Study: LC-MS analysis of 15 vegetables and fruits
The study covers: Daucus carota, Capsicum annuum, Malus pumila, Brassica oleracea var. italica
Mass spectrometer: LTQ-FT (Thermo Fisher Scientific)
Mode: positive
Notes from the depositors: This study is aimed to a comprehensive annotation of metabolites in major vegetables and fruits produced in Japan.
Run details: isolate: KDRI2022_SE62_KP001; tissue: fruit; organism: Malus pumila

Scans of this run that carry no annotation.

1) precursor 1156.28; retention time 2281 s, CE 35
1028.91[0.115], 1003.29[0.276], 985.30[0.233], 877.11[0.292], 867.52[0.368], 866.78[0.328], 579.07[0.206], 578.24[0.229], 577.18[1.000], 409.03[0.154]

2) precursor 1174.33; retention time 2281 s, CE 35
1149.34[0.864], 1029.72[0.889], 1020.98[0.595], 994.42[0.099], 887.29[0.475], 615.16[1.000], 576.69[0.727]

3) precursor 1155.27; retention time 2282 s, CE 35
1029.18[0.163], 985.34[0.260], 984.29[0.207], 866.96[0.385], 864.90[0.386], 859.08[0.207], 697.14[0.223], 578.99[0.542], 577.32[1.000], 425.24[0.220]

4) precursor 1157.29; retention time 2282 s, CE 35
1031.25[0.320], 879.12[0.580], 869.12[1.000], 866.52[0.526], 849.67[0.338], 740.67[0.278], 591.96[0.326], 581.14[0.581], 579.29[0.656], 578.35[0.772]

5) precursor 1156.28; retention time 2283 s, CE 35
1003.17[0.289], 985.15[0.543], 877.08[0.356], 866.93[1.000], 823.26[0.235], 578.98[0.464], 577.06[0.720], 559.20[0.225], 451.07[0.290], 409.31[0.249]

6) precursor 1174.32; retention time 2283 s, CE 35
1028.53[0.313], 885.71[1.000], 853.08[0.286], 531.01[0.376]

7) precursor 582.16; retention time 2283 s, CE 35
430.13[0.532], 429.06[1.000], 428.10[0.563], 413.22[0.182], 412.15[0.395], 411.15[0.479], 410.12[0.256], 293.09[0.216], 292.07[0.308], 291.10[0.275]

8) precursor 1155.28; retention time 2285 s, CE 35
1002.97[0.264], 877.11[0.469], 867.04[0.936], 865.22[0.405], 578.99[0.595], 578.00[0.263], 577.00[1.000], 451.08[0.260], 425.32[0.201], 409.15[0.292]

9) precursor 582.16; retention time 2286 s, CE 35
430.08[0.329], 429.14[1.000], 428.10[0.495], 412.20[0.265], 411.16[0.509], 410.14[0.277], 303.15[0.187], 293.18[0.246], 292.15[0.294], 291.05[0.278]

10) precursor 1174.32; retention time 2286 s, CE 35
1102.17[0.679], 1088.38[0.538], 1029.21[1.000], 593.30[0.303]

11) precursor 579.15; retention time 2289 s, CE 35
429.09[1.000], 428.11[0.929], 427.08[0.424], 411.14[0.549], 410.15[0.467], 293.18[0.299], 292.08[0.310], 291.09[0.468], 248.05[0.176], 247.02[0.196]

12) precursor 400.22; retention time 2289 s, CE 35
390.63[0.042], 382.78[0.234], 355.05[0.059], 323.55[0.058], 294.96[0.747], 276.92[0.069], 259.01[0.152], 250.78[1.000], 162.86[0.289], 144.85[0.107]

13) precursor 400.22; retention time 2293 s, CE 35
382.87[0.215], 382.00[0.030], 355.07[0.031], 294.89[0.638], 276.86[0.059], 258.95[0.160], 250.78[1.000], 162.85[0.283], 144.95[0.106], 126.92[0.028]

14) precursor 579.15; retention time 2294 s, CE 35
429.17[1.000], 428.10[0.821], 427.08[0.431], 411.14[0.599], 410.14[0.373], 409.18[0.237], 303.15[0.211], 293.12[0.339], 292.08[0.414], 291.07[0.429]

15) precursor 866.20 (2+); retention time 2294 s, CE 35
714.20[0.229], 713.10[0.335], 586.98[0.235], 578.23[0.238], 577.20[1.000], 576.47[0.184], 561.33[0.180], 426.08[0.173], 425.14[0.330], 409.16[0.204]

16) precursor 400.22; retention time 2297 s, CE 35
382.87[0.220], 382.14[0.081], 294.94[0.846], 276.86[0.056], 258.96[0.227], 251.01[1.000], 250.40[0.256], 162.93[0.341], 144.98[0.140], 126.85[0.040]

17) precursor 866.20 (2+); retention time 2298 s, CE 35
1155.05[0.276], 926.81[0.302], 848.23[0.349], 714.08[0.474], 713.10[0.665], 695.21[0.325], 577.01[1.000], 575.07[0.281], 561.47[0.276], 424.96[0.721]

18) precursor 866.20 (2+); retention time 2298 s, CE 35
1442.98[1.000], 1441.07[0.226], 1155.13[0.151], 1152.99[0.329], 848.12[0.135], 714.09[0.392], 579.19[0.250], 578.02[0.128], 577.00[0.438], 409.28[0.131]

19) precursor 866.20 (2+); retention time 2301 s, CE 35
1443.27[0.381], 1155.25[0.389], 848.18[0.319], 714.12[0.657], 713.16[0.550], 695.08[0.464], 577.20[1.000], 575.23[0.428], 425.18[0.326], 289.17[0.305]

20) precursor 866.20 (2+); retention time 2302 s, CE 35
1442.97[1.000], 1154.99[0.282], 1153.46[0.147], 1152.74[0.166], 790.43[0.182], 579.17[0.238], 578.15[0.307], 577.06[0.512], 559.93[0.151], 409.16[0.144]

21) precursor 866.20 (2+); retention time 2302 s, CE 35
1444.28[0.235], 1443.14[0.557], 1442.28[0.390], 1154.29[0.274], 790.58[0.397], 741.19[0.259], 722.27[0.256], 579.18[0.600], 576.96[1.000], 409.26[0.268]

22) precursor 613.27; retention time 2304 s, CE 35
595.04[0.364], 589.92[0.148], 519.07[0.155], 450.60[0.122], 449.38[0.127], 415.26[0.306], 362.94[0.188], 289.15[1.000], 253.04[0.252], 235.09[0.207]

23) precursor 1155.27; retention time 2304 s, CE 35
1137.07[0.474], 1077.92[0.631], 984.73[0.675], 867.13[0.803], 866.35[0.960], 864.84[0.461], 579.43[0.583], 578.70[1.000], 577.04[0.963], 559.04[0.603]

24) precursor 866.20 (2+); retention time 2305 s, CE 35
1442.99[0.722], 1440.80[0.404], 1154.73[0.439], 790.07[0.217], 781.15[0.223], 714.29[0.203], 579.24[0.198], 578.01[0.193], 577.07[1.000], 559.06[0.181]

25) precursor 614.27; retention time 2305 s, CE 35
596.15[1.000], 591.07[0.206], 586.27[0.252], 566.23[0.100], 553.88[0.156], 485.04[0.172], 442.79[0.212], 396.98[0.097], 289.16[0.444], 254.22[0.243]

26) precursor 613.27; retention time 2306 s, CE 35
596.52[0.069], 594.97[0.245], 576.44[0.119], 483.20[0.112], 450.56[0.086], 289.09[1.000], 271.16[0.183], 252.95[0.338], 235.07[0.178], 217.26[0.068]

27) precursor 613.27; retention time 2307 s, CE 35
596.35[1.000], 527.15[0.700], 500.71[0.863], 459.68[0.672], 452.29[0.362], 433.38[0.384], 299.89[0.367], 252.90[0.917], 227.08[0.673], 208.71[0.649]

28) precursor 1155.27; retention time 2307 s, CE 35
1136.86[0.256], 985.99[0.311], 867.29[0.612], 866.52[0.595], 865.33[0.407], 846.42[0.377], 715.12[0.386], 696.42[0.338], 579.33[0.732], 577.04[1.000]

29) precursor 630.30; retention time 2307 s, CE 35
613.17[0.188], 612.45[1.000], 589.03[0.060], 576.47[0.116], 539.31[0.094], 526.13[0.141], 451.23[0.120], 450.48[0.205], 362.10[0.072], 288.97[0.137]

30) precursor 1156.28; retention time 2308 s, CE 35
1029.11[0.084], 868.07[0.087], 867.00[1.000], 741.09[0.103], 715.27[0.106], 699.05[0.112], 579.11[0.449], 576.98[0.458], 535.16[0.092], 451.16[0.103]
